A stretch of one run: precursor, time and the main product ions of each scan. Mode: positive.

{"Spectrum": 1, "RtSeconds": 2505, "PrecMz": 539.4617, "m_z": [395.382, 449.407, 467.394, 521.441], "rel": [88, 127, 999, 470]}

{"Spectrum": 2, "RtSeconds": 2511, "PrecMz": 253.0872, "m_z": [59.070, 113.041, 138.125, 151.153, 169.058, 174.969, 177.032, 179.164, 193.058, 195.075, 196.128, 197.157, 207.245, 209.202, 210.990, 217.277, 235.153, 236.187], "rel": [254, 44, 59, 81, 123, 118, 112, 51, 411, 392, 267, 100, 76, 44, 674, 197, 999, 202]}

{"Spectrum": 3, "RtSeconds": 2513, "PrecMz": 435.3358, "m_z": [85.107, 126.989, 128.035, 141.076, 142.117, 276.179, 277.224, 289.236, 290.123, 291.217, 295.153, 309.269, 323.004, 375.448, 377.440, 393.395, 417.455, 418.438], "rel": [199, 269, 128, 281, 256, 170, 202, 88, 177, 189, 170, 134, 157, 130, 279, 127, 999, 209]}

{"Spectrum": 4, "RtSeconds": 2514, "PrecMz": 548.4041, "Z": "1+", "m_z": [376.409, 394.425, 505.375, 530.408, 531.474], "rel": [35, 356, 32, 999, 129]}

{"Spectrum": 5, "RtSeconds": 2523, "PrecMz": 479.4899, "m_z": [140.013, 141.086, 405.440, 406.348, 407.446, 419.286, 421.255, 423.384, 433.501, 434.330, 461.381, 462.502], "rel": [999, 69, 125, 37, 43, 47, 37, 41, 32, 228, 428, 165]}

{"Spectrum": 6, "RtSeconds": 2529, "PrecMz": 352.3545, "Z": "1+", "m_z": [97.087, 114.003, 142.167, 170.161, 184.162, 198.182, 212.121, 226.284, 240.202, 254.243, 268.302, 279.059, 282.209, 296.226, 317.313, 333.335, 334.267, 335.297], "rel": [38, 39, 78, 45, 45, 57, 83, 65, 86, 76, 125, 35, 91, 93, 431, 48, 134, 999]}

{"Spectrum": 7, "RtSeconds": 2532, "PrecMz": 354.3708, "m_z": [103.020, 175.104, 291.366, 295.254, 319.362, 336.345, 337.289], "rel": [999, 524, 55, 173, 82, 351, 592]}

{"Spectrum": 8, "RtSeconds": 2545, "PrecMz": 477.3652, "m_z": [109.101, 128.953, 190.077, 296.864, 360.323, 405.336, 459.416, 460.676], "rel": [338, 999, 215, 260, 258, 358, 423, 223]}

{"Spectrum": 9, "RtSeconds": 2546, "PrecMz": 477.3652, "m_z": [307.292, 377.336, 393.123, 403.435, 405.421, 406.323, 417.429, 419.499, 420.324, 421.338, 422.394, 431.484, 432.870, 434.445, 441.510, 449.425, 459.401, 460.447], "rel": [50, 39, 71, 42, 115, 59, 169, 126, 59, 143, 43, 43, 36, 33, 68, 44, 999, 456]}

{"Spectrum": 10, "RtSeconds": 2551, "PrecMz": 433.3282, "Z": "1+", "m_z": [85.063, 99.049, 127.039, 141.049, 148.958, 275.107, 287.883, 289.127, 293.166, 307.184, 415.401], "rel": [469, 206, 680, 760, 109, 853, 35, 999, 233, 254, 41]}

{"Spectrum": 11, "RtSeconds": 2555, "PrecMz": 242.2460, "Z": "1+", "m_z": [120.985, 130.028, 154.011, 156.115, 178.138, 182.110, 183.053, 184.123, 186.949, 196.144, 198.104, 199.091, 200.143, 206.029, 207.205, 215.221, 224.155, 225.160], "rel": [72, 70, 169, 279, 110, 526, 414, 131, 89, 80, 114, 87, 523, 272, 77, 105, 999, 893]}

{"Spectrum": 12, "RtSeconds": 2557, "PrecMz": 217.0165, "m_z": [114.043, 129.080, 148.084, 154.940, 157.071, 158.150, 161.133, 173.064, 175.093, 175.966, 181.146, 189.235, 198.203, 199.058], "rel": [101, 91, 31, 457, 999, 49, 56, 475, 101, 98, 32, 98, 78, 489]}

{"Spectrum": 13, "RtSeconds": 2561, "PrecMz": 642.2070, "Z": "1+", "m_z": [223.015, 314.294, 355.046, 371.154, 445.159, 544.474, 557.822, 577.126, 584.521, 592.006, 593.137, 605.925, 606.724, 607.329, 608.235, 623.638, 624.623, 625.625], "rel": [120, 57, 349, 501, 234, 52, 55, 77, 88, 54, 999, 55, 59, 234, 60, 105, 224, 203]}

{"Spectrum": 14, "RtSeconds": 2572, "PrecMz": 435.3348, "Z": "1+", "m_z": [85.061, 127.002, 128.109, 141.038, 142.102, 171.037, 275.100, 276.097, 277.097, 290.116, 291.090, 309.251, 322.836, 375.277, 377.348, 417.306, 418.383, 435.330], "rel": [340, 426, 247, 442, 282, 194, 218, 471, 447, 436, 617, 171, 247, 161, 329, 999, 341, 670]}

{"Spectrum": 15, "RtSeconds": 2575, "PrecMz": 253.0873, "m_z": [108.926, 116.967, 127.134, 132.962, 138.127, 139.111, 150.957, 150.970, 168.983, 178.158, 193.002, 195.036, 196.169, 211.031, 229.922, 236.199], "rel": [417, 274, 92, 191, 150, 141, 142, 89, 999, 97, 174, 228, 979, 136, 121, 171]}

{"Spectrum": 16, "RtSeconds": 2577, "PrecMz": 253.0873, "m_z": [97.048, 111.052, 137.052, 138.138, 169.000, 175.071, 177.009, 178.216, 193.001, 195.055, 196.129, 197.120, 207.094, 210.973, 217.252, 225.213, 235.082, 236.140], "rel": [59, 76, 149, 80, 175, 100, 55, 141, 479, 716, 279, 65, 220, 900, 147, 78, 999, 382]}

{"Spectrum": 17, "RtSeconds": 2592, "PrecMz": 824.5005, "m_z": [325.176, 368.191, 369.232, 370.128, 383.258, 386.189, 387.183, 388.279, 586.312, 587.369, 588.397, 604.629, 605.408, 606.354, 739.559, 767.552, 768.489, 806.742], "rel": [61, 199, 226, 209, 74, 113, 129, 54, 205, 663, 999, 86, 378, 333, 97, 139, 502, 159]}

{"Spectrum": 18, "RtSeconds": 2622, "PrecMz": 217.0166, "m_z": [111.079, 115.017, 129.040, 133.058, 147.130, 155.051, 157.164, 158.000, 173.059, 175.136, 175.969, 180.176, 189.149, 198.199, 199.050, 200.107], "rel": [73, 78, 47, 37, 72, 539, 999, 84, 692, 92, 165, 56, 92, 71, 570, 86]}

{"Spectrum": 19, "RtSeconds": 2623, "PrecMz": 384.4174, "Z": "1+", "m_z": [103.057, 175.127, 212.177, 213.188, 216.168, 323.376, 324.286, 328.330, 337.220, 366.392, 367.348], "rel": [52, 39, 999, 59, 88, 90, 57, 42, 62, 807, 110]}

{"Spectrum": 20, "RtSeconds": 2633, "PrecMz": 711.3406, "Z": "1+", "m_z": [337.331, 575.558, 692.543, 693.673, 694.362], "rel": [58, 33, 35, 253, 999]}

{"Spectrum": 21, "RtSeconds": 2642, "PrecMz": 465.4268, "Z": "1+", "m_z": [111.146, 138.998, 255.141, 267.172, 269.205, 281.253, 283.216, 297.253, 309.279, 311.276, 357.337, 375.370, 391.380, 393.362, 411.336, 447.496], "rel": [46, 34, 33, 32, 35, 36, 45, 61, 33, 33, 60, 758, 60, 999, 197, 130]}

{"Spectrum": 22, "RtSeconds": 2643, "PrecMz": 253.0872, "m_z": [111.050, 123.110, 138.072, 151.103, 165.156, 168.974, 179.180, 183.121, 192.997, 195.059, 197.099, 207.189, 209.175, 211.004, 217.202, 225.232, 235.177, 236.196], "rel": [58, 49, 165, 65, 57, 103, 58, 52, 459, 406, 69, 91, 44, 720, 140, 60, 999, 366]}

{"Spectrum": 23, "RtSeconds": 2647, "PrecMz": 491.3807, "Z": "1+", "m_z": [109.111, 154.941, 270.340, 375.344, 377.347, 401.447, 407.187, 417.445, 419.496, 431.388, 433.383, 435.219, 447.491, 449.460, 455.414, 463.505, 473.446, 474.472], "rel": [42, 186, 63, 44, 46, 62, 59, 95, 73, 208, 159, 105, 67, 69, 108, 50, 999, 244]}

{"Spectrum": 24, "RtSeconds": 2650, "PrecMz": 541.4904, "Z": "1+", "m_z": [96.080, 100.931, 101.937, 102.070, 111.995, 128.953, 159.845, 163.143, 335.763, 359.763, 374.849, 429.259, 485.316], "rel": [51, 49, 51, 41, 53, 87, 49, 51, 51, 56, 77, 115, 999]}

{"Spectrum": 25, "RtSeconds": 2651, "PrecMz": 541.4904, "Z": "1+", "m_z": [195.072, 309.316, 383.343, 411.397, 421.373, 456.174, 457.122, 467.464, 481.422, 483.463, 485.368, 486.421, 493.568, 496.543, 509.413, 523.471, 524.537, 532.452], "rel": [44, 139, 49, 46, 53, 139, 77, 55, 184, 267, 999, 118, 52, 50, 46, 485, 507, 41]}

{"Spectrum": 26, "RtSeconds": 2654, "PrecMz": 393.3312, "m_z": [109.097, 123.095, 179.084, 207.198, 225.157, 239.159, 249.225, 253.188, 263.295, 281.187, 291.288, 295.269, 309.386, 323.337, 337.331, 347.395, 375.372, 376.333], "rel": [46, 50, 60, 61, 57, 83, 63, 62, 69, 76, 65, 81, 123, 55, 56, 94, 999, 177]}

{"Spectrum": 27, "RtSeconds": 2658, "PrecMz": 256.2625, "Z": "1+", "m_z": [88.096, 96.029, 101.095, 135.078, 137.153, 186.164, 196.109, 200.101, 209.172, 210.239, 219.263, 220.225, 221.262, 228.283, 237.277, 238.285, 239.209, 256.265], "rel": [191, 54, 44, 70, 106, 43, 111, 72, 46, 57, 82, 231, 341, 51, 51, 665, 999, 502]}

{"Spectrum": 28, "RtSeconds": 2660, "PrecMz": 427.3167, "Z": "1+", "m_z": [128.980, 217.098, 221.157, 259.146, 263.115, 269.221, 287.232, 297.244, 315.321, 355.344, 367.378, 369.056, 371.391, 385.242, 391.396, 409.238, 410.261, 427.318], "rel": [69, 78, 41, 55, 32, 349, 69, 40, 59, 91, 40, 30, 72, 52, 34, 391, 104, 999]}

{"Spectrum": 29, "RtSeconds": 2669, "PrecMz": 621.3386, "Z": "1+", "m_z": [161.095, 215.142, 223.051, 225.067, 229.098, 239.082, 271.205, 279.113, 281.129, 285.160, 295.144, 335.175, 337.192, 415.178, 433.152, 453.120, 509.183, 621.347], "rel": [17, 23, 40, 142, 91, 107, 43, 52, 31, 19, 16, 30, 68, 246, 37, 35, 77, 999]}

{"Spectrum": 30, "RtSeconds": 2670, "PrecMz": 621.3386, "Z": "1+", "m_z": [161.076, 224.996, 229.043, 239.020, 241.112, 271.268, 279.115, 281.189, 335.158, 337.195, 351.223, 415.206, 416.204, 433.240, 509.230, 563.537, 565.284, 603.559], "rel": [57, 203, 98, 177, 46, 125, 36, 56, 123, 183, 45, 999, 115, 70, 252, 36, 834, 72]}

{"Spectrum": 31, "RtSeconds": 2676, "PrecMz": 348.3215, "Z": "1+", "m_z": [152.985, 167.816, 186.812, 230.140, 240.297, 330.313, 348.323], "rel": [66, 60, 63, 135, 73, 121, 999]}

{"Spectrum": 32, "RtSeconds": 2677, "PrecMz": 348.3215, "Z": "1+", "m_z": [125.083, 149.134, 208.005, 211.203, 216.199, 219.187, 264.240, 287.963, 291.188, 292.271, 302.792, 304.267, 305.019, 307.081, 312.188, 330.392, 331.240, 340.337], "rel": [184, 128, 127, 133, 122, 85, 101, 204, 200, 109, 158, 192, 86, 92, 107, 999, 309, 583]}

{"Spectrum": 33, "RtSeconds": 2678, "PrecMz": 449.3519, "m_z": [85.071, 86.004, 99.061, 123.068, 141.065, 142.043, 143.044, 148.980, 289.015, 290.139, 291.153, 307.148, 308.165, 309.157, 329.295, 391.384, 431.374, 432.434], "rel": [249, 177, 158, 123, 548, 527, 108, 104, 199, 342, 432, 186, 792, 955, 94, 111, 999, 140]}

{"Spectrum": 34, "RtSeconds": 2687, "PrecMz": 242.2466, "m_z": [125.048, 151.027, 159.968, 161.131, 169.086, 182.056, 182.995, 184.192, 186.091, 197.161, 198.165, 199.132, 200.161, 201.857, 206.216, 207.130, 224.154, 225.133], "rel": [145, 59, 65, 78, 69, 452, 124, 136, 113, 125, 57, 67, 205, 92, 189, 142, 999, 675]}

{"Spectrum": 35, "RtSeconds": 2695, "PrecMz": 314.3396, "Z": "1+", "m_z": [272.211, 296.272, 297.277], "rel": [37, 999, 189]}

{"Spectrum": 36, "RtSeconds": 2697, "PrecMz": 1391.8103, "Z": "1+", "m_z": [406.100, 867.850, 903.239, 952.416, 1005.266, 1006.569, 1158.962, 1199.384, 1215.654, 1245.959, 1259.553, 1292.256, 1306.811, 1347.724, 1348.796, 1360.518, 1373.783, 1374.537], "rel": [159, 129, 202, 139, 141, 202, 276, 277, 198, 117, 145, 148, 159, 162, 329, 216, 999, 178]}

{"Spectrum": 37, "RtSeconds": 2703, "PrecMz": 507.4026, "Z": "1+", "m_z": [409.415, 419.359, 435.476, 447.511, 449.486, 450.236, 471.535, 488.691, 489.483, 490.540, 498.436], "rel": [62, 67, 55, 117, 64, 108, 104, 58, 999, 206, 47]}

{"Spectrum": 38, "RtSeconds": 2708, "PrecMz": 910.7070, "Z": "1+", "m_z": [421.439, 593.527, 649.698, 650.542, 654.279, 725.552, 748.871, 783.866, 809.761, 823.779, 826.520, 841.217, 850.941, 853.653, 866.668, 867.797, 892.464, 910.709], "rel": [217, 194, 204, 721, 182, 194, 236, 284, 238, 246, 441, 379, 512, 377, 371, 193, 673, 999]}

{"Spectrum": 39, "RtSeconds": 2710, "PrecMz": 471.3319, "m_z": [171.005, 172.009, 189.015, 329.171, 330.175, 331.177, 471.333], "rel": [56, 23, 23, 201, 390, 69, 999]}

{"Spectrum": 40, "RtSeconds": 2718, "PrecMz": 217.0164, "m_z": [115.008, 129.056, 135.115, 143.110, 154.995, 156.000, 157.010, 158.033, 173.036, 175.120, 189.146, 199.073, 200.049], "rel": [63, 38, 31, 34, 244, 37, 999, 52, 345, 144, 75, 554, 91]}

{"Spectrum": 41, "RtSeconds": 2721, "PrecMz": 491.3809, "m_z": [351.361, 359.327, 389.287, 401.961, 407.190, 417.413, 431.428, 433.462, 434.529, 435.438, 445.530, 449.519, 455.452, 463.405, 473.477, 474.406], "rel": [45, 45, 33, 32, 62, 36, 129, 85, 35, 49, 66, 34, 91, 57, 999, 106]}

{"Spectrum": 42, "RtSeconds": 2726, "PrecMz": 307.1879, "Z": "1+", "m_z": [57.046, 71.097, 85.039, 99.097, 141.161, 148.939, 166.961, 251.127, 289.221, 290.241], "rel": [34, 97, 212, 81, 245, 999, 403, 32, 252, 35]}

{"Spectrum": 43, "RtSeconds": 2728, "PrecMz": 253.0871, "m_z": [59.001, 123.022, 137.122, 138.125, 151.121, 165.181, 169.079, 175.107, 178.213, 193.044, 195.013, 196.207, 209.808, 211.029, 217.231, 225.139, 235.147, 236.240], "rel": [387, 55, 52, 56, 51, 37, 41, 95, 94, 467, 931, 204, 50, 545, 199, 61, 999, 179]}

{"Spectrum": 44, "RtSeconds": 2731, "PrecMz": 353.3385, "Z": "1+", "m_z": [95.085, 97.101, 103.075, 109.101, 111.116, 123.116, 135.116, 137.132, 263.272, 281.283, 299.293, 353.338], "rel": [107, 81, 31, 100, 56, 66, 26, 42, 26, 115, 844, 999]}

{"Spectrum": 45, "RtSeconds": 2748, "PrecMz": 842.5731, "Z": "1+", "m_z": [207.946, 262.307, 393.086, 425.270, 463.403, 499.353, 500.555, 518.517, 657.664, 680.520, 688.868, 700.448, 701.645, 769.633, 784.737, 786.438, 824.618, 825.540], "rel": [112, 237, 198, 110, 157, 103, 160, 185, 999, 100, 101, 179, 106, 102, 122, 100, 868, 167]}

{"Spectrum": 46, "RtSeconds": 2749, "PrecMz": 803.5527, "m_z": [219.174, 220.177, 221.180], "rel": [999, 765, 169]}

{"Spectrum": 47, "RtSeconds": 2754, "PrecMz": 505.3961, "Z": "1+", "m_z": [295.249, 321.213, 323.281, 407.469, 433.491, 434.450, 441.436, 445.657, 447.288, 460.704, 461.360, 464.430, 469.504, 477.468, 486.467, 487.550, 488.498, 496.600], "rel": [116, 121, 117, 50, 174, 107, 107, 145, 250, 96, 79, 49, 68, 49, 62, 999, 435, 136]}

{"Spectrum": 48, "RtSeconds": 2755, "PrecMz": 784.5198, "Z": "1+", "m_z": [120.965, 163.111, 184.073, 203.142, 204.146, 219.174, 220.177, 260.163, 325.273, 326.276, 339.291, 340.291, 346.175, 347.184, 436.336, 437.336, 446.234, 459.245], "rel": [183, 122, 567, 245, 145, 999, 490, 160, 143, 139, 89, 152, 127, 128, 82, 126, 105, 83]}

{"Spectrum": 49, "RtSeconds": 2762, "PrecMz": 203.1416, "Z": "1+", "m_z": [121.048, 122.998, 126.134, 128.983, 131.174, 132.942, 142.098, 143.092, 145.063, 146.979, 157.017, 159.171, 161.177, 162.058, 175.079, 184.111, 185.119, 186.106], "rel": [164, 38, 68, 107, 122, 679, 245, 264, 416, 248, 79, 230, 424, 434, 999, 118, 806, 494]}

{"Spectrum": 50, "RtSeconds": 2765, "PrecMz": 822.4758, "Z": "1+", "m_z": [386.158, 459.335, 460.281, 483.292, 484.296, 586.407, 588.428, 604.296, 623.529, 637.688, 734.916, 748.517, 764.670, 765.768, 766.592, 800.127, 804.682, 805.570], "rel": [144, 71, 81, 110, 100, 69, 37, 999, 115, 37, 59, 104, 79, 57, 106, 36, 139, 50]}

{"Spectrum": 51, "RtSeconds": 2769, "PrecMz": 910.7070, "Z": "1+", "m_z": [283.011, 473.269, 474.133, 627.190, 648.582, 649.586, 650.537, 651.587, 691.347, 692.283, 693.423, 701.597, 791.567, 826.444, 850.591, 867.730, 892.813, 893.699], "rel": [166, 165, 623, 76, 290, 302, 999, 133, 128, 682, 156, 71, 675, 118, 147, 99, 79, 165]}

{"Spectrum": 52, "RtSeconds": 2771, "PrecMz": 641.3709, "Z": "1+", "m_z": [195.038, 378.374, 421.161, 453.498, 469.463, 495.553, 509.730, 517.541, 521.646, 581.578, 582.542, 583.546, 585.597, 605.577, 623.049, 623.738, 624.624, 629.703], "rel": [914, 138, 164, 155, 206, 174, 119, 999, 163, 336, 165, 231, 179, 152, 334, 557, 864, 321]}

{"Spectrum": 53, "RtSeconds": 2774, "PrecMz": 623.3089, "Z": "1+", "m_z": [267.238, 321.997, 511.355, 563.568, 565.431, 567.387, 588.711, 604.836, 605.659, 606.337], "rel": [658, 413, 35, 51, 58, 179, 35, 127, 294, 999]}

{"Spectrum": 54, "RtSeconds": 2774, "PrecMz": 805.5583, "m_z": [241.125, 370.195, 588.377], "rel": [88, 583, 999]}

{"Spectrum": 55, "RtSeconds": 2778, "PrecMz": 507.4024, "m_z": [224.968, 407.475, 433.402, 435.463, 447.305, 449.885, 463.286, 465.439, 471.576, 488.584, 489.482, 490.505], "rel": [34, 45, 49, 33, 90, 110, 30, 35, 44, 40, 999, 225]}

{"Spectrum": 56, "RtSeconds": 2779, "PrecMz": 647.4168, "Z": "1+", "m_z": [479.233, 535.295, 591.357, 647.420], "rel": [65, 522, 999, 847]}

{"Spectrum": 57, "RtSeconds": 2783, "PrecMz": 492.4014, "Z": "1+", "m_z": [447.349, 474.513, 475.475], "rel": [999, 80, 33]}

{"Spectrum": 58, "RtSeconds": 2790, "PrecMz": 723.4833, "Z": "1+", "m_z": [146.981, 540.472, 647.421, 664.464], "rel": [128, 999, 64, 325]}

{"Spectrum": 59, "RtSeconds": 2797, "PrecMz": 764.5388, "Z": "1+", "m_z": [184.020, 401.378, 579.572, 623.659, 647.493, 665.588, 704.651, 705.381, 721.695, 746.625, 747.516], "rel": [49, 81, 47, 203, 999, 47, 33, 32, 48, 130, 73]}

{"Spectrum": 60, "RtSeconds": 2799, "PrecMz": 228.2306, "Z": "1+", "m_z": [88.038, 102.105, 110.075, 111.077, 128.146, 168.071, 169.080, 170.135, 171.161, 177.161, 182.155, 186.156, 187.035, 193.201, 200.145, 210.134, 211.176, 212.269], "rel": [228, 99, 87, 187, 493, 356, 168, 544, 155, 115, 123, 250, 81, 366, 73, 999, 773, 95]}

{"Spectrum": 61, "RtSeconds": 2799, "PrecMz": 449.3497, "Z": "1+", "m_z": [149.023, 150.026, 151.028, 153.128, 279.943, 394.299], "rel": [939, 999, 255, 189, 225, 173]}

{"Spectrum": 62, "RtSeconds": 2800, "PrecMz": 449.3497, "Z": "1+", "m_z": [86.079, 87.089, 99.088, 100.047, 141.056, 142.065, 143.075, 148.969, 150.041, 289.140, 290.172, 291.167, 308.217, 309.208, 392.990, 431.427, 432.399], "rel": [162, 35, 270, 155, 856, 697, 158, 50, 65, 469, 999, 869, 184, 207, 41, 190, 34]}

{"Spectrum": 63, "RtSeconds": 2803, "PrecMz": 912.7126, "m_z": [651.632, 652.586, 685.059, 727.668, 728.655, 792.585, 793.542, 825.636, 826.609, 827.650, 828.608, 852.696, 853.510, 868.795, 876.829, 882.339, 894.725, 895.800], "rel": [311, 999, 133, 245, 182, 259, 519, 352, 208, 802, 395, 151, 269, 292, 154, 225, 567, 423]}

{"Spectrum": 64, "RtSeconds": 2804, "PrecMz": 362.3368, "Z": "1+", "m_z": [95.085, 97.073, 129.155, 157.993, 210.150, 264.265, 301.779, 320.811, 344.330, 362.339], "rel": [97, 47, 50, 53, 45, 88, 57, 49, 89, 999]}

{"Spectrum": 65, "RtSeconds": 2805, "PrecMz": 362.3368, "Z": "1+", "m_z": [95.104, 123.069, 149.122, 151.170, 161.030, 170.198, 184.067, 190.077, 265.203, 274.253, 302.254, 321.092, 326.248, 327.290, 333.398, 334.375, 344.313, 345.403], "rel": [105, 102, 133, 107, 108, 151, 86, 111, 135, 117, 151, 106, 165, 97, 95, 91, 999, 347]}

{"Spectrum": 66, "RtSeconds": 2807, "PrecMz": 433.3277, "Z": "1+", "m_z": [85.047, 99.030, 127.016, 141.028, 148.905, 207.122, 275.124, 289.078, 293.228, 307.178, 320.893, 322.950, 348.420, 349.398, 376.733, 397.396, 415.330, 416.295], "rel": [310, 114, 435, 657, 390, 43, 999, 809, 191, 212, 162, 131, 71, 71, 39, 86, 590, 173]}

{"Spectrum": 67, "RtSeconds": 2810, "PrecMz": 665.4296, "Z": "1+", "m_z": [439.199, 441.181, 479.233, 495.261, 497.242, 535.295, 541.476, 553.305, 591.357, 609.367, 647.420], "rel": [35, 35, 148, 59, 385, 438, 60, 246, 700, 56, 999]}

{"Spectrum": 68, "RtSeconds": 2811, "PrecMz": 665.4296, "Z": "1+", "m_z": [591.409, 609.401, 647.485], "rel": [117, 357, 999]}

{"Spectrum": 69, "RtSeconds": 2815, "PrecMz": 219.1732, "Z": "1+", "m_z": [81.116, 95.125, 109.055, 111.927, 121.117, 123.068, 135.013, 145.040, 149.081, 157.200, 159.050, 160.053, 163.173, 177.170, 191.000, 201.127, 202.145, 203.115], "rel": [298, 161, 212, 78, 497, 257, 615, 112, 998, 165, 999, 98, 469, 762, 155, 889, 184, 866]}

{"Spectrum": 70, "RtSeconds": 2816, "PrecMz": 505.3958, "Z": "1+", "m_z": [145.094, 183.064, 269.303, 297.275, 311.271, 329.004, 355.359, 427.290, 431.445, 433.428, 449.362, 459.513, 461.164, 469.513, 486.513, 487.451, 488.444, 496.715], "rel": [54, 50, 48, 65, 56, 59, 65, 49, 74, 96, 118, 89, 49, 94, 66, 999, 229, 50]}

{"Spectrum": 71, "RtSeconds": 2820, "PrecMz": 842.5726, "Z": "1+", "m_z": [393.064, 437.245, 463.394, 487.358, 500.675, 631.639, 657.679, 726.537, 741.655, 744.496, 755.288, 757.599, 761.858, 782.943, 798.952, 824.573, 825.742, 833.177], "rel": [496, 136, 333, 322, 160, 147, 999, 321, 505, 141, 135, 136, 121, 250, 108, 782, 182, 169]}

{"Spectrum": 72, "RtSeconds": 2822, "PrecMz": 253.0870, "m_z": [59.092, 113.113, 137.135, 138.058, 139.125, 147.085, 151.115, 169.012, 175.052, 176.986, 192.992, 194.991, 196.111, 211.098, 217.211, 218.274, 235.141, 236.273], "rel": [329, 66, 82, 95, 57, 43, 47, 52, 51, 56, 290, 781, 209, 590, 113, 50, 999, 274]}

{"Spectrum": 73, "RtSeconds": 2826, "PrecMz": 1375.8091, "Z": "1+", "m_z": [749.625, 905.724, 935.415, 1048.823, 1050.626, 1079.136, 1118.820, 1154.314, 1190.163, 1230.473, 1290.978, 1313.714, 1316.745, 1326.425, 1344.936, 1346.558, 1354.795, 1358.199], "rel": [264, 171, 195, 343, 246, 386, 160, 350, 162, 382, 162, 175, 288, 216, 999, 182, 385, 499]}

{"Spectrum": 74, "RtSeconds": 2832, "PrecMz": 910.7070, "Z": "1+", "m_z": [283.098, 644.860, 648.838, 650.755, 726.576, 728.699, 766.011, 793.558, 825.136, 826.477, 830.828, 850.639, 851.528, 852.692, 868.256, 875.204, 892.817, 893.719], "rel": [485, 300, 321, 504, 369, 279, 437, 441, 409, 712, 293, 663, 425, 368, 403, 371, 999, 668]}

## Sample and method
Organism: Homo sapiens
Mass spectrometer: LTQ Orbitrap Velos
Treatment: icMERS-CoV infection
Time: 18 hours
Material: Calu-3 2B4 cells
Method: lipidomics, positive mode
Study: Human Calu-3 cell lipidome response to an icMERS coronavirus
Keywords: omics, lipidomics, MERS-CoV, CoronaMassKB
